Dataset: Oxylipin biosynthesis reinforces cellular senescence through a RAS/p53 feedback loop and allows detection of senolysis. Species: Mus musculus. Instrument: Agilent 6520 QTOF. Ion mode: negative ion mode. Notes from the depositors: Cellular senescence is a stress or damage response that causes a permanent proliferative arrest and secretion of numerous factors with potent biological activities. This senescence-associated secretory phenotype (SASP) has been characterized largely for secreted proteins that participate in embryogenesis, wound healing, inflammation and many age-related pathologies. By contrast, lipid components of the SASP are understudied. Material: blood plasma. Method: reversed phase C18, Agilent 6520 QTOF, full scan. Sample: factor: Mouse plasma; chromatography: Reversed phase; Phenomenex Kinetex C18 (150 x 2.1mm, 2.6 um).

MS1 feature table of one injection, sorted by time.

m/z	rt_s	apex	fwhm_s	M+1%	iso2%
173.013	469	1.1e3	21	-	-
768.864	471	8.5e2	70	-	-
117.056	474	1.4e3	23	-	-
709.943	474	8.0e2	56	-	-
1122.018	475	7.7e2	35	-	-
792.860	477	1.2e3	42	-	-
170.945	478	1.7e3	18	-	-
197.963	479	2.3e3	15	-	-
226.978	480	1.4e3	18	-	-
362.941	483	1.0e3	17	-	-
1055.944	484	1.2e3	53	-	-
656.883	489	2.5e3	11	-	-
385.937	489	7.4e2	10	-	-
498.916	492	7.5e2	9	-	-
194.988	495	2.5e3	24	-	-
197.963	497	2.2e3	12	-	-
268.955	506	9.8e2	9	-	-
1112.984	509	1.1e3	20	-	-
188.035	510	1.4e3	5	-	-
170.942	512	9.6e2	10	-	-
1055.951	515	1.1e3	14	-	-
521.913	516	1.0e3	14	-	-
226.979	519	1.6e3	33	-	-
385.937	519	8.7e2	12	-	-
983.011	519	8.1e2	8	-	-
99.046	523	7.7e2	24	-	-
417.321	525	1.0e3	36	-	-
176.988	526	1.1e3	72	-	-
770.865	526	7.7e2	20	-	-
1055.945	527	1.1e3	10	-	-
281.248	528	1.2e3	110	-	-
156.981	532	1.1e3	18	-	-
1122.016	536	8.5e2	28	-	-
966.001	537	8.6e2	65	-	-
127.040	538	8.0e2	15	-	-
1055.934	539	1.0e3	9	-	-
709.942	542	7.6e2	39	-	-
521.914	552	9.9e2	25	-	-
983.020	552	9.8e2	9	-	-
176.989	554	1.0e3	11	-	-
792.862	561	1.3e3	27	-	-
171.102	561	1.1e3	11	-	-
362.941	562	1.1e3	62	-	-
173.013	562	8.7e2	40	-	-
1036.992	564	9.4e2	30	-	-
87.009	573	7.9e2	64	-	-
281.248	575	1.1e3	42	-	-
230.986	577	1.3e3	19	-	-
268.954	578	9.7e2	10	-	-
656.890	580	1.9e3	7	-	-
417.323	580	1.0e3	48	-	-
226.980	583	1.8e3	18	-	-
150.997	583	7.4e2	12	-	-
362.946	585	7.8e2	11	-	-
281.251	586	9.3e2	9	-	-
127.040	588	7.3e2	35	-	-
156.981	591	7.4e2	23	-	-
249.962	595	1.6e3	26	20	-
102.976	597	1.5e3	35	-	-
117.054	598	2.0e3	8	-	-
268.955	600	9.4e2	62	-	-
99.045	602	9.0e2	32	-	-
1055.947	603	1.3e3	74	-	-
983.024	604	1.1e3	24	-	-
230.982	604	7.6e2	6	-	-
226.978	607	2.0e3	12	-	-
656.884	607	1.9e3	13	-	-
216.935	607	7.8e2	12	-	-
173.013	608	8.2e2	16	-	-
171.103	610	1.3e3	9	-	-
227.129	610	7.9e2	10	-	-
249.965	611	1.5e3	16	-	-
156.982	614	9.0e2	23	-	-
514.283	615	7.8e2	6	-	-
521.913	616	8.5e2	27	-	-
172.941	617	1.0e3	14	-	-
378.918	619	7.5e2	12	-	-
1055.941	621	1.0e3	12	-	-
792.860	622	7.8e2	9	-	-
127.039	623	9.0e2	21	-	-
156.983	623	7.7e2	27	-	-
770.863	625	9.0e2	16	-	-
249.962	630	1.4e3	10	-	-
768.867	631	1.1e3	12	-	-
417.321	634	1.1e3	21	-	-
173.013	635	9.9e2	47	-	-
117.056	637	2.2e3	14	-	-
216.935	637	1.0e3	19	-	-
362.942	637	9.2e2	18	-	-
841.969	640	9.2e2	45	-	-
1112.975	641	8.3e2	9	-	-
280.983	644	1.8e3	5	-	-
127.041	644	7.7e2	12	-	-
87.044	645	8.0e2	21	-	-
156.981	648	9.6e2	12	-	-
127.038	650	1.0e3	11	-	-
362.943	650	9.1e2	31	-	-
114.990	651	1.5e3	23	-	-
139.076	653	8.2e2	13	-	-
249.964	655	2.0e3	129	-	-
1036.989	655	1.0e3	21	-	-
417.322	655	1.0e3	45	-	-
1055.935	655	8.6e2	10	-	-
656.884	658	1.8e3	29	-	-
216.933	664	1.2e3	12	-	-
101.002	666	1.9e3	48	-	-
199.169	666	1.2e3	9	-	-
176.989	672	1.2e3	26	-	-
114.991	673	1.3e3	40	-	-
129.091	674	1.7e3	8	-	-
1122.021	676	8.2e2	57	-	-
281.249	677	1.2e3	12	-	-
841.968	677	7.8e2	20	-	-
498.922	683	7.8e2	13	-	-
116.974	685	8.3e2	10	-	-
216.935	686	9.5e2	10	-	-
309.170	689	1.6e3	6	-	-
281.245	689	1.5e3	15	-	-
217.000	690	8.4e2	9	-	-
427.233	692	1.8e3	5	-	-
1036.994	692	8.7e2	15	-	-
216.933	695	8.9e2	12	-	-
1055.934	696	1.0e3	6	-	-
173.013	696	9.7e2	13	-	-
335.153	696	7.7e2	14	-	-
80.966	697	8.6e2	9	-	-
841.967	698	7.5e2	39	-	-
268.953	702	8.4e2	19	-	-
176.988	703	1.1e3	25	-	-
156.982	703	8.1e2	36	-	-
241.143	704	1.7e3	7	-	-
115.075	705	1.2e3	14	-	-
172.941	706	1.3e3	34	-	-
1055.948	706	1.2e3	77	-	-
213.149	707	1.3e3	9	-	-
417.321	710	1.4e3	18	-	-
768.861	710	8.6e2	35	-	-
199.168	710	7.8e2	8	-	-
235.123	712	1.5e3	9	-	-
146.986	712	7.9e2	15	-	-
127.040	712	7.4e2	35	-	-
87.009	714	1.0e3	22	-	-
362.943	716	1.1e3	14	-	-
1036.991	716	1.1e3	32	-	-
209.154	720	1.7e3	6	-	-
268.952	726	9.4e2	27	-	-
362.940	729	9.4e2	19	-	-
97.066	729	8.2e2	22	-	-
1112.996	730	9.0e2	7	-	-
656.887	731	1.1e3	15	-	-
173.015	732	7.7e2	13	-	-
1055.955	736	1.3e3	15	-	-
218.933	737	9.6e2	22	-	-
498.920	737	8.2e2	12	-	-
176.986	739	9.4e2	10	-	-
103.039	739	8.4e2	18	-	-
1055.940	742	1.2e3	44	-	-
216.934	743	1.3e3	33	-	-
172.941	751	1.3e3	22	-	-
116.972	751	8.2e2	21	-	-
281.247	752	1.2e3	30	-	-
362.941	752	1.1e3	26	-	-
983.020	758	9.1e2	24	-	-
284.265	759	2.3e3	9	19	-
309.172	761	1.3e3	16	-	-
768.865	761	1.1e3	86	-	-
281.250	761	1.0e3	7	-	-
601.261	761	7.8e2	15	-	-
329.176	762	1.1e3	10	-	-
139.074	762	1.0e3	28	-	-
127.073	762	7.7e2	6	-	-
362.948	762	7.5e2	6	-	-
851.473	765	2.2e3	33	-	-
796.410	765	2.0e3	33	-	-
934.563	765	1.9e3	33	-	-
845.676	765	1.8e3	11	53	45
709.653	765	1.3e3	18	-	-
906.533	765	1.3e3	12	-	-
686.596	765	1.0e3	30	-	-
641.562	765	9.5e2	12	-	-
825.622	765	8.4e2	7	-	-
469.206	765	8.3e2	12	-	-
594.126	765	8.3e2	12	-	-
498.914	765	8.2e2	17	-	-
97.065	766	1.2e3	35	-	-
593.121	766	1.2e3	30	-	-
699.561	767	1.8e3	16	-	-
491.327	767	1.6e3	17	-	-
804.591	767	8.4e2	12	-	-
156.981	767	8.4e2	13	-	-
657.556	768	1.8e3	18	-	-
748.386	768	1.6e3	21	37	-
878.502	768	1.6e3	33	-	-
804.451	768	1.5e3	33	-	-
763.627	768	1.2e3	36	-	-
935.575	768	1.0e3	27	-	-
115.075	769	1.9e3	18	-	-
220.145	769	1.4e3	8	-	-
115.038	769	9.2e2	10	-	-
826.631	769	8.4e2	24	-	-
